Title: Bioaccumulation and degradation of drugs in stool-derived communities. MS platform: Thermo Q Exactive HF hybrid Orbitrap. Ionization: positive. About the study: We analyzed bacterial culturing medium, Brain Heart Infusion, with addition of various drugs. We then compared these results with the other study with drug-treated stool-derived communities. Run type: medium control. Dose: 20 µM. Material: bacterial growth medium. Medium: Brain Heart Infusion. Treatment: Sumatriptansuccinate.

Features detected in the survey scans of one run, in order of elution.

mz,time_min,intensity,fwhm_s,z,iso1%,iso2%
268.0808,1.16,4.3e5,6,-,-,-
537.5355,1.16,3.9e5,47,1,45,-
289.1546,1.16,3.6e5,9,-,-,-
248.1007,1.17,2.0e6,7,1,12,-
215.1179,1.17,1.9e6,8,-,-,-
312.0277,1.17,1.3e6,6,-,-,-
233.1131,1.17,1.1e6,14,-,-,-
128.1071,1.17,9.8e5,11,-,-,-
253.1180,1.17,8.8e5,14,-,-,-
423.1989,1.17,8.1e5,5,-,-,-
117.0660,1.17,4.9e5,5,-,-,-
190.0975,1.17,4.5e5,9,-,-,-
303.1484,1.17,4.4e5,7,-,-,-
250.1163,1.18,9.0e5,9,-,-,-
477.1182,1.18,8.6e5,4,1,22,-
251.1755,1.18,6.7e5,14,-,-,-
267.0774,1.18,3.4e6,8,-,-,-
166.0975,1.18,3.3e6,25,-,-,-
307.0488,1.18,1.1e6,5,-,-,-
283.0514,1.18,9.4e5,7,-,-,-
487.2302,1.18,5.1e5,5,-,-,-
95.0607,1.18,3.6e5,10,-,-,-
227.0850,1.18,3.5e5,8,-,-,-
290.1533,1.19,4.5e6,7,1,13,-
247.1111,1.19,2.9e6,10,-,-,-
61.2732,1.19,6.3e5,8,-,-,-
328.9155,1.19,4.7e5,12,-,-,-
61.2742,1.19,4.6e5,8,-,-,-
453.2708,1.19,3.8e5,19,-,-,-
509.2120,1.19,3.8e5,4,-,-,-
282.1197,1.20,4.5e6,9,1,12,-
298.1163,1.22,4.0e6,10,1,16,-
60.0449,1.22,3.2e6,11,-,-,-
293.1132,1.22,2.4e6,6,-,-,-
260.1058,1.22,1.5e6,9,-,-,-
156.1132,1.22,9.9e5,9,-,-,-
206.0562,1.22,5.6e5,5,-,-,-
111.0919,1.22,4.6e6,8,1,8,-
263.1238,1.22,1.4e6,13,-,-,-
231.0799,1.22,5.6e5,9,-,-,-
156.1384,1.22,4.1e5,11,-,-,-
214.1338,1.23,7.6e5,10,-,-,-
177.1386,1.23,5.3e5,9,-,-,-
321.1922,1.24,1.2e6,8,-,-,-
314.0902,1.24,8.2e5,10,-,-,-
302.1331,1.24,7.8e5,9,-,-,-
222.0873,1.24,7.1e5,8,-,-,-
376.0590,1.24,6.4e5,6,-,-,-
573.2434,1.24,4.8e5,6,-,-,-
182.0925,1.24,4.1e5,8,-,-,-
139.1230,1.24,1.3e6,7,-,-,-
295.1110,1.24,7.1e5,9,-,-,-
278.1863,1.24,4.5e5,7,-,-,-
69.0328,1.24,4.3e5,8,-,-,-
284.1031,1.24,3.8e5,9,-,-,-
273.1922,1.24,3.5e5,6,-,-,-
211.1077,1.25,1.8e6,11,-,-,-
239.1390,1.25,8.3e5,9,-,-,-
281.1859,1.25,3.8e5,8,-,-,-
120.0810,1.26,2.4e6,11,1,9,-
229.1382,1.26,6.5e5,6,-,-,-
310.1582,1.26,6.5e5,12,1,26,-
150.0584,1.26,5.7e5,21,-,-,-
69.0340,1.26,3.7e5,7,-,-,-
301.1296,1.26,4.3e6,10,-,-,-
127.0391,1.26,1.5e6,8,-,-,-
166.0863,1.27,3.7e6,12,-,-,-
446.1957,1.27,1.3e6,12,1,27,-
311.0737,1.27,7.5e5,9,-,-,-
239.1754,1.28,6.6e5,11,-,-,-
259.1289,1.28,5.9e5,8,-,-,-
260.1122,1.28,5.4e5,5,-,-,-
210.1238,1.28,4.0e5,7,-,-,-
169.0583,1.29,1.8e6,5,-,-,-
242.0222,1.29,4.2e5,5,-,-,-
160.0970,1.29,3.5e5,8,-,-,-
167.0896,1.29,4.1e5,9,-,-,-
146.0812,1.29,3.8e5,9,-,-,-
132.0657,1.30,1.2e6,5,-,-,-
212.0916,1.30,5.3e5,25,-,-,-
344.0540,1.30,4.1e5,5,-,-,-
323.1117,1.30,3.8e5,9,-,-,-
342.2025,1.31,4.4e6,15,1,17,-
241.1547,1.31,2.2e6,8,1,13,-
230.1024,1.31,1.7e6,15,-,-,-
316.1867,1.31,1.5e6,18,-,-,-
195.1129,1.31,1.1e6,7,1,14,-
227.0113,1.31,5.6e5,5,-,-,-
140.0529,1.31,4.0e5,6,-,-,-
167.0638,1.31,3.8e5,5,-,-,-
261.1445,1.31,3.5e5,10,-,-,-
183.1492,1.31,3.4e5,11,-,-,-
233.1285,1.31,3.4e5,9,-,-,-
224.0918,1.31,6.4e5,8,-,-,-
184.1160,1.31,6.4e5,14,-,-,-
228.0849,1.31,3.9e5,9,-,-,-
144.0656,1.32,6.0e5,7,-,-,-
275.1602,1.32,5.3e5,21,-,-,-
102.0553,1.32,4.2e5,12,-,-,-
263.1055,1.32,3.9e5,10,-,-,-
216.9058,1.33,3.7e5,8,-,-,-
223.1441,1.33,1.5e6,10,-,-,-
168.0479,1.33,3.8e5,7,-,-,-
170.1540,1.33,3.4e5,12,-,-,-
60.0450,1.34,2.9e6,8,-,-,-
181.1335,1.34,1.8e6,14,-,-,-
201.1234,1.34,1.7e6,9,1,8,-
271.1653,1.34,7.0e5,11,-,-,-
159.0917,1.34,5.6e5,6,-,-,-
364.1851,1.34,5.0e5,11,-,-,-
158.1540,1.35,5.2e5,44,-,-,-
251.1027,1.35,7.1e5,8,-,-,-
338.3417,1.35,4.9e5,35,-,-,-
207.1241,1.36,6.2e5,31,-,-,-
338.1690,1.36,4.2e5,10,-,-,-
201.1023,1.37,2.0e6,9,-,-,-
197.0921,1.37,1.0e6,6,-,-,-
169.1336,1.37,6.9e5,9,-,-,-
168.1212,1.37,5.9e5,8,-,-,-
184.0970,1.37,5.8e5,12,-,-,-
180.0880,1.37,5.1e5,7,-,-,-
253.1910,1.37,4.6e5,9,-,-,-
223.1078,1.37,3.8e5,11,-,-,-
268.1449,1.37,3.7e5,10,-,-,-
202.1802,1.37,3.5e5,14,-,-,-
121.0650,1.37,3.3e5,6,-,-,-
172.0969,1.38,6.8e5,6,-,-,-
257.1132,1.38,5.5e5,7,-,-,-
143.0816,1.38,4.3e5,7,-,-,-
286.1762,1.38,4.1e5,15,-,-,-
125.0711,1.38,3.6e6,29,-,-,-
161.0921,1.38,2.8e6,5,1,9,-
249.0844,1.38,9.3e5,4,-,-,-
397.2447,1.38,8.8e5,6,1,21,-
125.1075,1.38,7.5e5,8,-,-,-
115.0868,1.38,7.1e5,7,-,-,-
507.1175,1.38,6.1e5,4,-,-,-
186.0761,1.38,4.7e5,14,-,-,-
255.1341,1.38,4.3e5,8,-,-,-
374.1741,1.38,3.9e5,13,-,-,-
292.1180,1.38,3.5e5,6,-,-,-
252.1092,1.39,4.4e6,7,1,10,-
190.1074,1.39,1.7e6,7,1,10,-
322.0487,1.39,1.5e6,6,1,15,-
413.2394,1.39,1.5e6,10,1,25,-
246.1125,1.39,1.0e6,9,-,-,-
136.0618,1.39,9.0e5,9,-,-,-
355.1496,1.39,3.3e5,7,-,-,-
234.0849,1.40,4.7e6,7,1,10,-
72.0813,1.40,1.9e6,37,-,-,-
263.1500,1.40,4.0e5,20,-,-,-
196.0799,1.40,3.5e5,8,-,-,-
435.2216,1.40,1.2e6,6,-,-,-
360.2126,1.40,5.3e5,12,-,-,-
384.3473,1.40,5.3e5,28,-,-,-
273.1594,1.40,4.4e5,16,-,-,-
200.0918,1.41,9.7e5,11,-,-,-
193.1335,1.41,8.4e5,12,-,-,-
430.2666,1.41,5.5e5,8,-,-,-
195.0764,1.42,3.7e6,8,-,-,-
316.1294,1.42,1.6e6,6,1,21,-
215.1024,1.42,1.3e6,16,-,-,-
492.1178,1.42,1.1e6,5,1,29,-
142.0975,1.42,6.2e5,9,-,-,-
250.0588,1.42,5.8e5,6,-,-,-
222.0874,1.42,3.9e5,7,-,-,-
254.1022,1.42,3.5e5,4,-,-,-
445.1808,1.42,3.5e5,5,-,-,-
110.0351,1.43,6.3e5,4,-,-,-
390.2021,1.43,4.2e5,11,-,-,-
232.1190,1.43,3.7e5,33,-,-,-
312.0281,1.44,1.1e6,7,-,-,-
213.1002,1.44,6.4e5,8,-,-,-
299.0320,1.44,4.8e5,9,-,-,-
60.0449,1.44,3.0e6,6,-,-,-
296.0548,1.44,1.2e6,2,-,-,-
296.2312,1.45,2.0e6,7,-,-,-
128.0456,1.46,4.2e5,6,-,-,-
128.0819,1.46,2.4e6,7,-,-,-
127.0616,1.46,6.2e5,8,-,-,-
177.1022,1.46,4.0e5,7,-,-,-
218.1022,1.47,2.9e6,5,1,12,-
267.0773,1.47,6.1e5,3,-,-,-
182.1288,1.47,3.6e5,7,-,-,-
206.0457,1.48,1.2e6,6,-,-,-
127.0391,1.48,7.7e5,9,-,-,-
296.0947,1.48,6.8e5,3,-,-,-
296.1965,1.48,6.1e5,2,-,-,-
296.0501,1.48,3.4e6,3,1,17,-
225.1596,1.48,1.4e6,11,-,-,-
178.0975,1.48,1.3e6,9,-,-,-
248.1026,1.48,9.7e5,8,-,-,-
290.1536,1.48,6.0e5,13,-,-,-
572.3079,1.48,5.2e5,11,-,-,-
222.0198,1.48,5.0e5,7,-,-,-
181.0608,1.49,9.2e5,6,-,-,-
307.1502,1.49,4.1e5,11,-,-,-
353.0541,1.49,3.5e5,6,-,-,-
329.0054,1.49,3.3e5,8,-,-,-
218.0845,1.50,4.7e5,5,-,-,-
